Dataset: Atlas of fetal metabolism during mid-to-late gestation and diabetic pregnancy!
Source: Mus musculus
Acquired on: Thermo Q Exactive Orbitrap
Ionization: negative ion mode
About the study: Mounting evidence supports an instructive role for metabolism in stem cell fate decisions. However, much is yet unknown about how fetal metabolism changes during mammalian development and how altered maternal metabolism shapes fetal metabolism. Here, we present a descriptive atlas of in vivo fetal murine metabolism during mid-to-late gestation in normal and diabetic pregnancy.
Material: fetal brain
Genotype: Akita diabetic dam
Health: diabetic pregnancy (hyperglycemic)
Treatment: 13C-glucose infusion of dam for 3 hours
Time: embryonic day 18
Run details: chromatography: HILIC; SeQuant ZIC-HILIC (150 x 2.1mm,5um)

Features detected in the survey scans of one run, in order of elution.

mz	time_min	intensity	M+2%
166.078	26.11	1.3e4	-
267.107	26.11	8.9e3	-
182.929	26.17	3.4e4	-
182.981	26.17	2.3e4	-
172.060	26.17	9.8e3	-
167.052	26.22	2.2e4	-
166.067	26.22	9.0e3	-
182.954	26.28	7.9e4	-
182.944	26.28	2.6e4	-
194.904	26.28	1.2e4	-
83.023	26.28	1.1e4	-
184.941	26.28	9.2e3	-
184.976	26.28	8.9e3	-
195.101	26.28	8.3e3	-
311.294	26.28	8.2e3	-
82.028	26.28	7.8e3	-
258.112	26.34	8.8e3	-
182.896	26.39	5.0e4	-
188.033	26.46	7.8e3	-
448.210	26.51	1.1e4	-
184.994	26.51	9.2e3	-
97.028	26.51	7.9e3	-
182.955	26.63	7.3e4	-
182.990	26.63	5.7e4	-
166.076	26.63	2.1e4	-
184.987	26.63	2.0e4	-
167.052	26.68	2.2e4	-
201.111	26.68	9.1e3	-
180.101	26.68	8.9e3	-
116.927	26.80	3.4e4	-
231.041	26.80	1.1e4	-
182.929	26.86	4.0e4	-
237.133	26.86	1.4e4	-
167.052	26.98	2.3e4	-
420.167	26.98	8.1e3	-
221.934	27.03	8.0e3	-
178.053	27.15	8.6e3	-
194.081	27.20	8.3e3	-
182.935	27.32	5.9e4	-
166.029	27.32	2.1e4	-
186.075	27.32	8.1e3	-
184.927	27.49	9.0e3	-
166.024	27.61	1.0e4	-
